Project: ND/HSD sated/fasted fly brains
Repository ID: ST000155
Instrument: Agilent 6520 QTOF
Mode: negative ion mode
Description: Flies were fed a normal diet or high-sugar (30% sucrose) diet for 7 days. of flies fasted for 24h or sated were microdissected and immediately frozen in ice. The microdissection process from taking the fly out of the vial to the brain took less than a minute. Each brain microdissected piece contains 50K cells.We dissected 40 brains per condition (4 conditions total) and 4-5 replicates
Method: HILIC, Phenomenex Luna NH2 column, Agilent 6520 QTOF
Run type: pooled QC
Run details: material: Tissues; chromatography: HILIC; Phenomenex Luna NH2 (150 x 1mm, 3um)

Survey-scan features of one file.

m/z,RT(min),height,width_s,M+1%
662.100,15.88,6.4e3,13,30
315.080,15.88,3.4e3,10,-
331.054,15.88,3.2e3,10,21
578.008,15.88,2.5e3,15,-
184.001,15.90,9.4e3,16,7
138.941,16.32,2.9e3,101,-
132.936,16.50,3.7e3,140,-
220.887,16.50,3.0e3,65,-
210.916,16.72,2.7e3,115,-
274.104,17.05,7.6e3,10,-
140.012,17.25,2.5e3,12,-
1040.041,17.48,7.3e3,4,26
234.922,17.67,2.5e3,46,-
258.038,17.70,3.6e3,11,-
136.937,17.75,5.5e3,175,-
239.016,17.82,3.1e3,15,-
210.922,17.85,2.5e3,13,-
174.956,18.05,2.5e3,63,-
258.923,18.10,2.5e3,10,-
154.947,18.13,1.9e4,178,-
172.958,18.17,2.6e4,180,-
560.140,18.18,3.7e3,12,21
210.922,18.20,2.4e3,19,-
292.891,18.27,9.3e3,84,-
370.868,18.27,2.9e3,75,-
310.902,18.30,5.3e3,69,-
234.923,18.30,3.9e3,58,-
352.858,18.37,2.5e3,76,-
232.925,18.38,2.7e4,89,-
306.077,18.38,1.8e4,20,15
286.912,18.45,9.7e3,55,-
364.889,18.45,4.7e3,48,-
210.928,18.45,2.7e3,28,-
233.924,18.47,4.5e3,76,-
288.909,18.48,4.3e3,55,-
208.934,18.62,4.7e3,46,-
248.972,18.68,7.5e3,9,-
329.030,18.70,2.0e4,8,13
291.083,18.70,8.2e3,5,10
396.865,18.70,4.9e3,31,36
351.011,18.70,4.2e3,9,13
474.842,18.70,3.6e3,20,38
318.082,18.70,2.9e3,5,-
336.898,18.72,6.8e3,48,29
258.921,18.72,3.2e3,91,-
275.089,18.73,3.0e3,4,-
261.073,18.75,2.6e3,6,-
188.056,18.77,1.2e4,9,11
344.005,18.77,8.1e3,8,11
130.051,18.83,5.5e4,10,7
88.041,18.83,8.5e3,10,-
196.022,18.83,8.5e3,9,8
114.020,18.83,7.7e3,10,-
371.070,18.83,4.8e3,8,16
174.041,18.85,3.2e5,10,8
156.030,18.85,5.4e3,10,12
115.004,18.87,6.8e3,10,-
211.996,18.87,4.0e3,10,10
154.955,18.97,1.5e4,6,-
117.027,18.97,8.9e3,6,-
121.037,18.97,6.9e3,6,-
115.012,19.00,8.5e3,6,-
258.930,19.00,2.6e3,6,-
133.030,19.02,3.1e4,8,-
137.043,19.02,3.1e4,8,-
292.907,19.05,3.2e3,8,-
237.005,19.07,4.7e3,8,-
318.994,19.07,2.5e3,8,-
232.940,19.08,6.0e3,8,21
136.952,19.08,3.6e3,8,-
531.100,19.12,2.7e3,7,-
264.048,19.13,3.3e3,6,-
421.002,19.15,6.4e3,5,-
173.961,19.17,2.6e3,7,-
606.074,19.18,1.0e4,10,20
363.013,19.18,4.8e3,7,-
118.944,19.23,3.7e3,10,-
274.894,19.23,3.7e3,13,-
334.864,19.23,3.2e3,14,-
174.943,19.27,8.5e3,9,-
96.963,19.28,3.3e3,8,-
252.915,19.30,2.1e4,12,12
425.082,19.30,4.7e3,14,-
348.903,19.32,4.0e3,12,-
292.893,19.33,7.2e3,16,18
330.892,19.33,3.8e3,9,25
389.050,19.33,3.6e3,6,-
310.902,19.33,3.1e3,17,-
426.880,19.33,2.5e3,15,-
336.898,19.35,6.7e3,20,-
291.084,19.37,5.5e3,4,-
366.927,19.38,4.3e3,6,-
258.922,19.38,3.7e3,22,-
565.047,19.40,7.3e3,9,21
396.865,19.40,4.6e3,15,26
232.925,19.42,9.4e3,21,-
171.067,19.42,4.4e3,13,-
275.089,19.47,2.8e3,5,-
502.009,19.48,1.1e4,4,-
424.033,19.48,1.1e4,5,-
